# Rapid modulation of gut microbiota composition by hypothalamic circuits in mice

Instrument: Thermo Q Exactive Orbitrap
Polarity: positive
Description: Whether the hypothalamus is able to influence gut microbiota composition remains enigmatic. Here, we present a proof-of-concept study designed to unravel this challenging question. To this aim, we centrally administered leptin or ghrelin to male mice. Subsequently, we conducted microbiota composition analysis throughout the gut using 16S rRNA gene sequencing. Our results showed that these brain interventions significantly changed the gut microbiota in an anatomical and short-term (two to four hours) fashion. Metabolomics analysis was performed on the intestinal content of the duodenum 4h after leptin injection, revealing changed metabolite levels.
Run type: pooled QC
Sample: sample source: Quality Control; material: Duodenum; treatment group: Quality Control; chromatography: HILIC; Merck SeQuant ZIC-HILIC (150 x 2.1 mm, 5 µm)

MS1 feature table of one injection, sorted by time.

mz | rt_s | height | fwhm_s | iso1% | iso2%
377.2987 | 1023 | 2.5e4 | 29 | - | -
168.0655 | 1023 | 2.5e4 | 97 | - | -
222.1123 | 1023 | 2.4e4 | 16 | - | -
185.6302 | 1027 | 1.3e5 | 16 | - | -
299.1825 | 1027 | 2.6e4 | 65 | - | -
123.5943 | 1030 | 1.3e5 | 13 | - | -
205.1546 | 1030 | 9.3e4 | 13 | - | -
241.1293 | 1030 | 7.6e4 | 16 | - | -
257.1242 | 1033 | 3.5e5 | 13 | - | -
279.1061 | 1033 | 8.8e4 | 13 | - | -
475.2410 | 1033 | 7.3e4 | 13 | - | -
329.1926 | 1033 | 6.0e4 | 13 | - | -
137.1074 | 1033 | 3.0e4 | 68 | - | -
105.9535 | 1033 | 2.5e4 | 23 | - | -
104.0706 | 1036 | 1.2e6 | 71 | - | -
135.0878 | 1036 | 1.5e5 | 74 | - | -
83.0813 | 1036 | 1.1e5 | 42 | - | -
345.2128 | 1036 | 5.2e4 | 16 | - | -
77.0364 | 1036 | 4.2e4 | 65 | - | -
156.1019 | 1036 | 2.4e4 | 103 | - | -
128.0706 | 1040 | 5.4e5 | 42 | 6 | -
260.1967 | 1040 | 1.9e5 | 13 | - | -
177.0610 | 1040 | 5.9e4 | 13 | - | -
110.0571 | 1040 | 4.0e4 | 84 | - | -
187.1441 | 1040 | 3.9e4 | 23 | - | -
121.0838 | 1040 | 3.3e4 | 42 | - | -
390.2997 | 1040 | 2.8e4 | 23 | - | -
83.0580 | 1043 | 4.2e5 | 71 | - | -
114.0625 | 1043 | 2.2e5 | 65 | - | -
317.1929 | 1043 | 1.6e5 | 13 | - | -
338.1819 | 1043 | 1.4e5 | 16 | - | -
164.9205 | 1043 | 3.9e4 | 177 | - | -
90.0885 | 1043 | 3.6e4 | 637 | - | -
144.1384 | 1043 | 3.0e4 | 32 | - | -
239.1489 | 1043 | 3.0e4 | 78 | - | -
438.3208 | 1043 | 2.9e4 | 135 | - | -
400.3204 | 1043 | 2.4e4 | 39 | - | -
83.0409 | 1046 | 7.3e4 | 26 | - | -
84.0663 | 1046 | 4.4e4 | 13 | - | -
758.5681 | 1046 | 3.3e4 | 42 | - | -
83.0805 | 1049 | 1.4e5 | 35 | - | -
142.9481 | 1049 | 1.0e5 | 196 | - | -
158.0924 | 1049 | 2.3e4 | 58 | - | -
310.1760 | 1052 | 5.0e4 | 13 | - | -
230.1862 | 1052 | 3.6e4 | 357 | - | -
284.1351 | 1056 | 1.4e5 | 16 | - | -
81.0424 | 1056 | 1.0e5 | 90 | - | -
243.9415 | 1056 | 2.5e4 | 48 | - | -
144.6178 | 1059 | 6.0e4 | 13 | - | -
218.1497 | 1059 | 3.8e4 | 19 | - | -
270.1195 | 1062 | 1.7e5 | 16 | - | -
288.2279 | 1062 | 1.7e5 | 16 | - | -
292.1013 | 1062 | 4.7e4 | 16 | - | -
310.3100 | 1062 | 4.3e4 | 190 | - | -
128.1433 | 1062 | 2.4e4 | 39 | - | -
141.1135 | 1065 | 6.1e5 | 42 | - | -
213.0982 | 1065 | 5.1e5 | 16 | - | -
114.0623 | 1065 | 2.2e5 | 106 | - | -
243.1086 | 1065 | 1.2e5 | 23 | - | -
235.0799 | 1065 | 6.1e4 | 13 | - | -
190.1073 | 1065 | 3.8e4 | 212 | - | -
265.0906 | 1065 | 3.6e4 | 19 | - | -
193.9737 | 1065 | 3.0e4 | 45 | - | -
129.0740 | 1065 | 3.0e4 | 26 | - | -
112.0393 | 1065 | 3.0e4 | 527 | - | -
250.9028 | 1065 | 2.8e4 | 42 | - | -
146.0601 | 1065 | 2.8e4 | 42 | - | -
136.1121 | 1065 | 2.7e4 | 71 | - | -
227.9160 | 1065 | 2.3e4 | 55 | - | -
192.0767 | 1069 | 2.8e4 | 68 | - | -
295.2265 | 1069 | 2.7e4 | 77 | - | -
212.1030 | 1072 | 2.9e4 | 48 | - | -
211.1077 | 1072 | 2.6e4 | 29 | - | -
126.1278 | 1072 | 2.4e4 | 52 | - | -
104.1070 | 1075 | 9.1e5 | 19 | 5 | -
132.0768 | 1075 | 8.8e5 | 16 | - | -
246.1559 | 1075 | 3.4e5 | 13 | - | -
258.1098 | 1075 | 8.5e4 | 19 | - | -
126.0219 | 1075 | 6.5e4 | 13 | - | -
204.1230 | 1075 | 4.2e4 | 32 | - | -
126.1025 | 1075 | 3.8e4 | 26 | - | -
331.1971 | 1075 | 3.7e4 | 13 | - | -
138.1026 | 1075 | 2.9e4 | 35 | - | -
165.1122 | 1075 | 2.4e4 | 13 | - | -
144.9822 | 1078 | 1.4e6 | 119 | - | -
88.0757 | 1078 | 8.8e5 | 357 | - | -
90.9766 | 1078 | 1.3e5 | 216 | - | -
180.9898 | 1078 | 8.2e4 | 643 | - | -
114.0340 | 1078 | 7.0e4 | 48 | - | -
167.1179 | 1078 | 5.1e4 | 29 | - | -
513.3085 | 1078 | 4.2e4 | 13 | - | -
369.2630 | 1078 | 3.1e4 | 164 | - | -
136.0427 | 1078 | 2.7e4 | 23 | - | -
230.2113 | 1078 | 2.6e4 | 19 | - | -
198.0873 | 1078 | 2.4e4 | 26 | - | -
115.1229 | 1078 | 2.4e4 | 32 | - | -
85.0607 | 1078 | 2.4e4 | 23 | - | -
83.0580 | 1081 | 2.9e5 | 71 | - | -
302.2434 | 1081 | 1.1e5 | 13 | - | -
319.1971 | 1081 | 5.4e4 | 19 | - | -
195.1128 | 1081 | 2.4e4 | 32 | - | -
114.0628 | 1085 | 1.6e5 | 26 | - | -
184.1081 | 1085 | 2.7e4 | 61 | - | -
174.1125 | 1085 | 2.6e4 | 64 | - | -
243.0020 | 1085 | 2.5e4 | 26 | - | -
154.0610 | 1085 | 2.4e4 | 135 | - | -
174.1489 | 1085 | 2.4e4 | 55 | - | -
276.1664 | 1088 | 4.4e5 | 16 | - | -
118.0662 | 1088 | 2.5e5 | 16 | - | -
349.2078 | 1088 | 1.3e5 | 13 | - | -
121.0841 | 1088 | 4.3e4 | 48 | - | -
170.1175 | 1088 | 4.0e4 | 512 | - | -
114.0742 | 1088 | 3.6e4 | 90 | - | -
291.0325 | 1088 | 3.6e4 | 106 | - | -
147.9837 | 1088 | 3.5e4 | 123 | - | -
138.0429 | 1088 | 2.9e4 | 261 | - | -
353.2679 | 1088 | 2.8e4 | 52 | - | -
239.1488 | 1088 | 2.8e4 | 68 | - | -
132.1071 | 1088 | 2.8e4 | 26 | - | -
141.9833 | 1088 | 2.4e4 | 52 | - | -
189.1346 | 1091 | 1.3e6 | 13 | 7 | -
76.0394 | 1091 | 9.0e5 | 183 | - | -
170.1651 | 1091 | 6.0e5 | 16 | 11 | -
122.0844 | 1091 | 5.4e5 | 138 | - | -
232.1403 | 1091 | 1.2e5 | 13 | - | -
139.0947 | 1091 | 4.1e4 | 225 | - | -
83.0630 | 1094 | 3.8e5 | 68 | - | -
305.1816 | 1094 | 6.3e4 | 13 | - | -
152.1070 | 1094 | 5.5e4 | 710 | - | -
200.9966 | 1094 | 3.4e4 | 190 | - | -
217.1046 | 1094 | 3.2e4 | 123 | - | -
373.3137 | 1094 | 3.1e4 | 158 | - | -
189.1022 | 1094 | 3.0e4 | 84 | - | -
376.3415 | 1094 | 2.9e4 | 106 | - | -
355.3396 | 1094 | 2.8e4 | 23 | - | -
96.9218 | 1094 | 2.8e4 | 16 | - | -
134.0634 | 1094 | 2.6e4 | 48 | - | -
400.3205 | 1094 | 2.5e4 | 32 | - | -
218.1498 | 1098 | 4.2e5 | 13 | - | -
240.1317 | 1098 | 8.7e4 | 13 | - | -
526.3614 | 1101 | 2.9e4 | 16 | - | -
289.1617 | 1104 | 5.2e4 | 13 | - | -
95.0240 | 1104 | 4.0e4 | 633 | - | -
248.1603 | 1107 | 5.7e5 | 13 | 10 | -
270.1423 | 1107 | 1.2e5 | 13 | - | -
355.1195 | 1107 | 3.6e4 | 13 | - | -
141.1134 | 1110 | 6.0e5 | 29 | - | -
161.1284 | 1110 | 4.4e5 | 13 | - | -
83.0578 | 1110 | 3.0e5 | 55 | - | -
139.0978 | 1110 | 6.6e4 | 23 | - | -
137.1073 | 1110 | 2.9e4 | 112 | - | -
106.0395 | 1110 | 2.4e4 | 48 | - | -
123.0553 | 1114 | 7.8e5 | 363 | - | -
204.1342 | 1114 | 1.8e5 | 13 | - | -
83.0406 | 1114 | 8.7e4 | 16 | - | -
122.0712 | 1114 | 2.4e4 | 61 | - | -
262.1507 | 1117 | 4.2e5 | 13 | - | -
246.1559 | 1117 | 1.0e5 | 13 | - | -
186.0761 | 1117 | 3.1e4 | 225 | - | -
228.0073 | 1117 | 3.0e4 | 119 | - | -
83.0812 | 1120 | 1.0e5 | 13 | - | -
125.1074 | 1120 | 7.1e4 | 827 | - | -
206.1518 | 1123 | 1.2e5 | 26 | - | -
218.1498 | 1123 | 1.1e5 | 16 | - | -
261.1554 | 1123 | 7.6e4 | 13 | - | -
172.0967 | 1123 | 2.9e4 | 84 | - | -
758.5674 | 1123 | 2.5e4 | 23 | - | -
132.1071 | 1127 | 2.6e4 | 80 | - | -
95.0635 | 1127 | 2.5e4 | 35 | - | -
164.9300 | 1130 | 2.9e4 | 42 | - | -
227.9160 | 1130 | 2.4e4 | 39 | - | -
234.1446 | 1136 | 2.8e5 | 13 | - | -
130.1339 | 1136 | 1.1e5 | 13 | - | -
256.1264 | 1136 | 7.5e4 | 13 | - | -
157.1699 | 1136 | 2.4e4 | 19 | - | -
114.0622 | 1139 | 2.1e5 | 129 | - | -
114.0622 | 1139 | 1.7e5 | 64 | - | -
635.5432 | 1139 | 4.4e4 | 614 | - | -
250.9723 | 1139 | 3.2e4 | 184 | - | -
183.9747 | 1139 | 3.0e4 | 48 | - | -
115.0502 | 1139 | 3.0e4 | 148 | - | -
170.1287 | 1139 | 3.0e4 | 29 | - | -
128.1433 | 1139 | 2.8e4 | 193 | - | -
72.0445 | 1143 | 2.3e4 | 32 | - | -
156.1495 | 1146 | 5.3e4 | 13 | - | -
156.1131 | 1146 | 2.4e4 | 51 | - | -
126.1026 | 1152 | 1.3e6 | 16 | 5 | -
109.0761 | 1152 | 5.2e4 | 23 | - | -
181.8993 | 1152 | 3.0e4 | 138 | - | -
141.1134 | 1155 | 5.2e5 | 35 | - | -
83.0630 | 1155 | 3.3e5 | 42 | - | -
638.5718 | 1155 | 7.1e4 | 453 | - | -
95.0635 | 1155 | 3.4e4 | 48 | - | -
121.0841 | 1155 | 3.2e4 | 87 | - | -
215.9797 | 1155 | 2.7e4 | 84 | - | -
114.0343 | 1159 | 5.4e4 | 55 | - | -
199.9172 | 1159 | 2.9e4 | 64 | - | -
132.0032 | 1159 | 2.8e4 | 126 | - | -
227.1389 | 1159 | 2.5e4 | 42 | - | -
144.1495 | 1162 | 6.8e4 | 13 | - | -
190.9792 | 1162 | 4.3e4 | 16 | - | -
250.9027 | 1162 | 4.0e4 | 119 | - | -
167.9224 | 1162 | 3.4e4 | 135 | - | -
124.0393 | 1162 | 3.4e4 | 478 | - | -
117.1386 | 1162 | 3.1e4 | 13 | - | -
126.1277 | 1162 | 2.9e4 | 267 | - | -
95.0572 | 1162 | 2.9e4 | 54 | - | -
143.1542 | 1165 | 3.6e4 | 16 | - | -
188.1757 | 1168 | 1.3e6 | 19 | 9 | -
81.0257 | 1168 | 2.6e4 | 35 | - | -
74.0601 | 1171 | 8.7e5 | 453 | - | -
61.0287 | 1171 | 3.1e5 | 180 | - | -
201.1232 | 1171 | 1.0e5 | 61 | - | -
175.1074 | 1171 | 1.0e5 | 13 | - | -
161.1647 | 1171 | 7.2e4 | 19 | - | -
202.1438 | 1171 | 3.6e4 | 42 | - | -
639.5743 | 1171 | 3.5e4 | 158 | - | -
198.0042 | 1171 | 2.9e4 | 180 | - | -
243.9415 | 1171 | 2.8e4 | 103 | - | -
211.1076 | 1171 | 2.8e4 | 48 | - | -
204.1231 | 1171 | 2.7e4 | 68 | - | -
353.2679 | 1171 | 2.5e4 | 48 | - | -
168.1131 | 1171 | 2.5e4 | 26 | - | -
174.1125 | 1171 | 2.3e4 | 16 | - | -
227.9160 | 1175 | 2.6e4 | 55 | - | -
424.3051 | 1175 | 2.4e4 | 158 | - | -
293.8955 | 1181 | 3.5e4 | 74 | - | -
141.9833 | 1181 | 2.7e4 | 125 | - | -
390.2996 | 1181 | 2.5e4 | 48 | - | -
131.1291 | 1191 | 5.3e5 | 16 | - | -
112.0869 | 1191 | 5.1e5 | 16 | - | -
96.9218 | 1191 | 2.8e4 | 96 | - | -
218.9810 | 1191 | 2.3e4 | 51 | - | -
88.0757 | 1194 | 9.2e5 | 58 | - | -
141.1134 | 1194 | 5.4e5 | 58 | - | -
192.9444 | 1194 | 2.2e5 | 132 | - | -
217.1545 | 1194 | 5.0e4 | 58 | - | -
149.0710 | 1194 | 3.4e4 | 540 | - | -
300.2893 | 1194 | 3.2e4 | 360 | - | -
183.1128 | 1194 | 2.7e4 | 52 | - | -
156.1019 | 1194 | 2.7e4 | 103 | - | -
202.1801 | 1194 | 2.3e4 | 42 | - | -
168.1018 | 1197 | 2.7e4 | 32 | - | -
156.1131 | 1197 | 2.3e4 | 19 | - | -
79.9898 | 1200 | 5.5e5 | 145 | - | -
113.0840 | 1200 | 5.6e4 | 16 | - | -
136.0870 | 1200 | 4.5e4 | 16 | - | -
134.0694 | 1200 | 4.3e4 | 23 | - | -
95.0635 | 1200 | 3.1e4 | 29 | - | -
132.0032 | 1200 | 2.9e4 | 32 | - | -
188.1757 | 1204 | 5.0e5 | 16 | - | -
102.0914 | 1204 | 3.0e5 | 116 | - | -
81.0473 | 1204 | 8.5e4 | 32 | - | -
175.9542 | 1204 | 7.9e4 | 200 | - | -
208.9183 | 1204 | 7.7e4 | 148 | - | -
178.1226 | 1204 | 6.6e4 | 800 | - | -
277.9217 | 1204 | 5.3e4 | 96 | - | -
230.9148 | 1204 | 3.5e4 | 161 | - | -
182.0923 | 1204 | 3.1e4 | 187 | - | -
267.9625 | 1204 | 2.8e4 | 103 | - | -
206.1538 | 1204 | 2.3e4 | 32 | - | -
61.0399 | 1207 | 2.7e5 | 720 | - | -
103.1230 | 1207 | 1.1e5 | 13 | - | -
165.9254 | 1207 | 9.2e4 | 190 | - | -
610.5403 | 1207 | 8.5e4 | 621 | - | -
227.9254 | 1207 | 4.4e4 | 193 | - | -
396.3104 | 1207 | 4.0e4 | 450 | - | -
636.5539 | 1207 | 3.8e4 | 485 | - | -
158.0811 | 1207 | 3.2e4 | 100 | - | -
376.3413 | 1207 | 2.7e4 | 119 | - | -
355.2834 | 1210 | 2.5e4 | 32 | - | -
171.1127 | 1213 | 2.5e4 | 218 | - | -
181.9882 | 1220 | 1.6e5 | 26 | - | -
196.0040 | 1220 | 3.5e4 | 22 | - | -
159.1492 | 1223 | 8.9e4 | 16 | - | -
145.0971 | 1223 | 2.3e4 | 87 | - | -
140.0015 | 1226 | 6.1e4 | 45 | - | -
373.3136 | 1226 | 2.7e4 | 93 | - | -
88.0757 | 1229 | 8.8e5 | 13 | - | -
181.0284 | 1229 | 6.7e5 | 45 | 7 | -
184.0029 | 1229 | 2.9e5 | 48 | - | -
193.9737 | 1229 | 2.8e5 | 48 | - | -
125.9859 | 1229 | 2.3e5 | 42 | - | -
102.0338 | 1229 | 1.6e5 | 45 | - | -
122.5471 | 1229 | 1.2e5 | 39 | - | -
210.9637 | 1229 | 1.1e5 | 51 | - | -
186.0185 | 1229 | 1.0e5 | 51 | - | -
142.0975 | 1229 | 6.9e4 | 23 | - | -
224.9712 | 1229 | 4.0e4 | 48 | - | -
157.1335 | 1229 | 2.9e4 | 68 | - | -
329.9327 | 1229 | 2.5e4 | 48 | - | -
142.9761 | 1229 | 2.4e4 | 16 | - | -
208.0392 | 1233 | 5.2e5 | 42 | - | -
186.0073 | 1233 | 9.7e4 | 39 | - | -
296.9704 | 1233 | 7.2e4 | 32 | - | -
129.1385 | 1233 | 7.0e4 | 23 | - | -
139.0178 | 1233 | 6.9e4 | 39 | - | -
171.0056 | 1233 | 6.4e4 | 42 | - | -
313.9606 | 1233 | 5.4e4 | 39 | - | -
241.9613 | 1233 | 5.4e4 | 51 | - | -
388.3052 | 1233 | 4.5e4 | 457 | - | -
255.9438 | 1233 | 3.9e4 | 32 | - | -
200.0229 | 1233 | 3.9e4 | 45 | - | -
323.9310 | 1233 | 2.8e4 | 29 | - | -
84.9594 | 1233 | 2.5e4 | 26 | - | -
237.0060 | 1233 | 2.4e4 | 16 | - | -
189.1022 | 1233 | 2.4e4 | 109 | - | -
227.9537 | 1236 | 3.2e4 | 64 | - | -
198.0105 | 1236 | 3.2e4 | 35 | - | -
264.0248 | 1236 | 2.3e4 | 29 | - | -
225.0293 | 1239 | 3.9e5 | 48 | 8 | 29
168.0161 | 1239 | 1.6e5 | 42 | - | -
220.9344 | 1239 | 6.4e4 | 48 | - | -
312.9425 | 1239 | 5.6e4 | 48 | - | -
237.9244 | 1239 | 5.0e4 | 58 | - | -
203.0086 | 1239 | 4.9e4 | 48 | - | -
244.0350 | 1239 | 4.6e4 | 48 | - | -
241.0492 | 1239 | 2.7e4 | 26 | - | -
285.9123 | 1239 | 2.5e4 | 68 | - | -
663.5732 | 1239 | 2.3e4 | 23 | - | -
152.9469 | 1239 | 2.3e4 | 26 | - | -
88.0757 | 1242 | 8.8e5 | 19 | - | -
141.1134 | 1242 | 4.9e5 | 32 | - | -
83.0630 | 1242 | 3.6e5 | 35 | - | -
207.9892 | 1242 | 6.4e4 | 48 | - | -
213.0181 | 1242 | 5.6e4 | 45 | - | -
222.0548 | 1242 | 5.5e4 | 48 | - | -
222.9985 | 1242 | 4.6e4 | 51 | - | -
209.0426 | 1242 | 4.0e4 | 42 | - | -
114.0733 | 1242 | 3.6e4 | 58 | - | -
165.1122 | 1242 | 3.1e4 | 51 | - | -
116.0706 | 1246 | 1.3e6 | 64 | - | -
150.0583 | 1246 | 5.8e5 | 154 | - | -
118.0662 | 1246 | 2.6e5 | 13 | - | -
251.9901 | 1246 | 6.3e4 | 48 | - | -
213.1232 | 1246 | 4.3e4 | 80 | - | -
295.2262 | 1246 | 3.8e4 | 90 | - | -
164.1070 | 1246 | 3.4e4 | 502 | - | -
188.1281 | 1246 | 3.1e4 | 357 | - | -
174.1125 | 1246 | 2.9e4 | 308 | - | -
212.1029 | 1246 | 2.7e4 | 174 | - | -
184.1080 | 1246 | 2.7e4 | 80 | - | -
134.0634 | 1246 | 2.7e4 | 263 | - | -
292.2266 | 1246 | 2.7e4 | 19 | - | -
208.1331 | 1246 | 2.5e4 | 106 | - | -
438.3207 | 1246 | 2.5e4 | 97 | - | -
173.0434 | 1246 | 2.5e4 | 77 | - | -
172.0967 | 1246 | 2.4e4 | 29 | - | -
129.1046 | 1246 | 2.4e4 | 35 | - | -
113.1073 | 1246 | 2.4e4 | 119 | - | -
105.9535 | 1249 | 2.3e4 | 80 | - | -
183.9448 | 1252 | 3.5e4 | 58 | - | -
95.0635 | 1252 | 3.1e4 | 55 | - | -
390.2996 | 1252 | 2.8e4 | 100 | - | -
302.9138 | 1252 | 2.8e4 | 32 | - | -
222.1123 | 1252 | 2.4e4 | 22 | - | -
183.0877 | 1252 | 2.3e4 | 260 | - | -
130.1590 | 1255 | 8.9e5 | 55 | - | -
151.0965 | 1255 | 1.6e5 | 643 | - | -
268.9802 | 1255 | 1.1e5 | 61 | - | -
155.0926 | 1255 | 4.7e4 | 29 | - | -
476.3058 | 1255 | 2.9e4 | 292 | - | -
369.2628 | 1255 | 2.9e4 | 48 | - | -
312.9313 | 1255 | 2.7e4 | 58 | - | -
114.0743 | 1255 | 2.6e4 | 26 | - | -
295.9411 | 1255 | 2.6e4 | 39 | - | -
154.1226 | 1255 | 2.5e4 | 51 | - | -
251.1850 | 1255 | 2.4e4 | 42 | - | -
353.2679 | 1255 | 2.4e4 | 32 | - | -
150.0914 | 1265 | 3.1e4 | 707 | - | -
95.0573 | 1268 | 2.6e4 | 16 | - | -
83.0802 | 1271 | 1.0e5 | 35 | - | -
90.0942 | 1274 | 3.3e4 | 36 | - | -
115.1229 | 1278 | 2.4e4 | 167 | - | -
353.2678 | 1281 | 2.4e4 | 42 | - | -
88.0757 | 1284 | 8.4e5 | 32 | - | -
183.9651 | 1284 | 3.0e4 | 206 | - | -
76.0394 | 1287 | 4.8e5 | 45 | - | -
114.0622 | 1287 | 1.3e5 | 64 | - | -
202.1801 | 1287 | 3.1e4 | 93 | - | -
192.0767 | 1287 | 3.0e4 | 42 | - | -
95.0572 | 1287 | 2.9e4 | 32 | - | -
292.2267 | 1287 | 2.9e4 | 48 | - | -
168.0655 | 1287 | 2.7e4 | 273 | - | -
424.3054 | 1287 | 2.7e4 | 71 | - | -
202.1436 | 1287 | 2.6e4 | 26 | - | -
132.9872 | 1287 | 2.4e4 | 260 | - | -
130.1590 | 1291 | 7.4e5 | 23 | - | -
144.1383 | 1291 | 2.7e4 | 277 | - | -
154.9902 | 1294 | 5.5e4 | 540 | - | -
662.5709 | 1297 | 4.3e4 | 447 | - | -
89.1073 | 1300 | 7.1e5 | 10 | 11 | -
83.0396 | 1300 | 1.2e5 | 32 | - | -
212.1029 | 1300 | 2.7e4 | 71 | - | -
83.0403 | 1303 | 1.3e5 | 58 | - | -
72.0809 | 1307 | 7.9e5 | 32 | 5 | -
81.0472 | 1307 | 7.9e4 | 103 | - | -
84.0664 | 1307 | 5.0e4 | 64 | - | -
90.0943 | 1310 | 3.0e4 | 23 | - | -
198.0042 | 1310 | 2.3e4 | 23 | - | -
